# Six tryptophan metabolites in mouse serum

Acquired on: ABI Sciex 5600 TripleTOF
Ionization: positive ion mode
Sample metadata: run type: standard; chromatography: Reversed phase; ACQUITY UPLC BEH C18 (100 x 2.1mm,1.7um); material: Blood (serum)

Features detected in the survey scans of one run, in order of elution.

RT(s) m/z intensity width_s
448 125.985 9.7e1 10
448 98.000 9.5e1 34
448 134.082 8.3e1 23
448 213.144 7.0e1 26
448 292.103 6.6e1 44
448 237.147 5.9e1 60
451 163.133 2.3e2 10
451 285.133 1.8e2 16
451 271.115 9.6e1 21
451 253.179 8.1e1 39
451 142.965 6.8e1 34
451 143.106 5.5e1 31
451 125.095 4.7e1 91
451 169.086 3.4e1 34
453 61.039 2.1e2 373
453 193.084 1.6e2 16
453 309.133 1.6e2 23
453 146.060 1.6e2 10
453 285.880 1.4e2 36
453 371.101 1.1e2 57
453 145.954 1.1e2 21
453 148.932 1.0e2 28
453 197.078 6.8e1 18
453 109.100 6.7e1 21
453 183.100 6.6e1 21
453 262.855 6.1e1 23
453 263.128 5.2e1 21
453 161.012 3.7e1 16
456 365.136 1.8e2 13
456 355.110 1.6e2 16
456 257.148 1.5e2 28
456 445.124 1.2e2 18
456 275.091 9.2e1 16
456 137.964 6.5e1 129
459 216.099 8.7e1 34
459 437.237 5.8e1 57
459 191.104 4.7e1 28
461 457.265 1.2e2 28
461 157.087 9.6e1 31
461 536.163 8.9e1 28
461 356.278 7.2e1 23
461 101.964 5.7e1 28
461 74.061 5.0e1 13
461 117.959 5.0e1 41
464 358.201 2.3e2 18
464 309.204 2.3e2 70
464 241.106 1.7e2 18
464 140.993 1.5e2 16
464 275.162 1.5e2 36
464 181.928 1.4e2 13
464 241.883 1.4e2 28
464 139.074 1.2e2 28
464 219.175 1.0e2 8
464 139.988 8.2e1 34
464 223.131 6.6e1 39
464 121.065 6.5e1 23
464 225.109 5.9e1 41
466 179.106 1.4e2 13
466 197.116 6.1e1 21
469 361.235 1.4e2 23
469 303.883 1.3e2 52
469 336.129 1.2e2 44
469 386.150 1.1e2 18
469 251.127 1.1e2 41
469 259.115 1.1e2 26
469 256.077 1.1e2 21
469 385.315 8.6e1 16
469 213.085 8.0e1 26
469 209.078 8.0e1 23
469 133.930 7.2e1 16
469 165.089 6.1e1 57
469 77.998 4.9e1 39
471 159.963 3.5e2 10
471 235.167 2.0e2 13
471 301.143 1.8e2 26
471 519.141 1.6e2 28
471 363.074 1.1e2 28
471 343.169 1.1e2 18
471 668.347 1.0e2 10
471 204.097 8.5e1 26
471 253.104 3.1e1 16
474 299.149 1.7e2 16
474 267.117 1.2e2 18
474 135.081 6.9e1 13
474 262.858 3.9e1 23
474 199.168 3.4e1 26
477 329.157 2.6e2 13
477 108.961 9.8e1 21
477 239.126 6.3e1 28
477 281.169 6.0e1 10
477 186.980 5.5e1 18
477 177.055 5.0e1 31
477 87.936 3.4e1 16
477 94.964 3.2e1 36
479 161.095 2.1e2 18
479 685.150 1.5e2 26
479 209.080 6.8e1 47
479 169.121 6.3e1 16
479 225.112 5.5e1 28
479 177.091 5.3e1 18
479 157.968 5.0e1 26
479 107.085 4.9e1 28
482 56.050 3.3e1 41
484 236.168 3.1e2 60
484 151.111 1.1e2 21
487 233.078 4.4e2 8
487 253.141 1.3e2 47
487 171.992 9.4e1 91
487 221.116 9.0e1 26
487 209.941 8.5e1 16
487 498.288 6.6e1 21
487 223.096 5.8e1 26
487 125.060 4.1e1 26
490 257.137 1.8e2 23
490 129.051 1.5e2 10
490 183.076 1.3e2 23
490 445.117 1.2e2 18
490 142.962 1.1e2 41
490 235.132 1.1e2 13
490 145.954 1.0e2 21
490 271.151 9.2e1 16
490 62.866 7.8e1 8
490 267.121 7.6e1 16
490 153.126 6.3e1 36
490 237.148 5.7e1 28
490 88.075 5.7e1 36
490 179.069 5.6e1 36
490 237.939 5.2e1 21
492 295.152 1.2e2 31
492 305.157 6.8e1 41
492 155.105 5.0e1 26
492 250.183 3.7e1 28
492 79.996 3.0e1 39
495 169.085 5.1e1 28
495 235.094 3.9e1 13
495 292.103 3.6e1 23
497 373.182 1.4e2 13
497 191.935 5.0e1 26
500 374.185 7.1e1 23
500 116.107 4.0e1 16
503 236.939 3.2e2 98
503 356.280 1.3e2 23
503 279.158 9.8e1 39
503 348.888 9.1e1 36
503 234.097 8.5e1 52
503 258.883 7.6e1 23
503 213.147 7.2e1 28
503 525.286 6.0e1 36
503 184.886 4.2e1 18
503 249.151 4.1e1 18
508 414.269 8.5e1 28
508 75.044 3.4e1 21
510 257.146 1.3e2 36
510 286.921 1.0e2 28
510 301.076 1.0e2 18
510 211.131 9.1e1 31
510 481.262 9.0e1 36
510 437.233 8.4e1 28
510 365.137 7.8e1 41
510 140.962 6.1e1 34
510 225.912 5.5e1 21
510 177.090 5.1e1 26
510 351.209 4.1e1 18
513 251.125 7.9e1 21
513 519.137 5.2e1 18
516 331.209 8.6e2 16
516 363.078 7.3e1 18
516 275.163 7.1e1 26
516 123.966 4.7e1 62
518 184.115 4.7e2 10
518 217.956 2.7e2 10
518 417.208 1.9e2 10
518 191.104 1.8e2 31
518 309.227 1.2e2 21
518 205.084 1.2e2 104
518 393.208 1.1e2 18
518 186.116 8.0e1 21
518 253.908 6.2e1 62
518 160.964 5.8e1 41
521 277.105 9.5e1 21
521 211.133 6.3e1 47
523 309.130 1.3e2 39
523 273.167 1.0e2 41
523 72.080 6.9e1 23
523 181.927 4.2e1 26
523 183.101 4.0e1 18
526 414.265 2.5e2 23
526 393.298 2.1e2 16
526 181.085 1.7e2 16
526 355.109 1.6e2 8
526 211.096 1.3e2 18
526 193.121 1.2e2 39
526 133.928 1.2e2 13
526 237.110 1.1e2 57
526 178.123 9.6e1 21
526 237.147 7.9e1 41
526 153.126 7.6e1 34
528 255.059 2.4e2 23
528 251.163 2.3e2 16
528 310.112 2.3e2 18
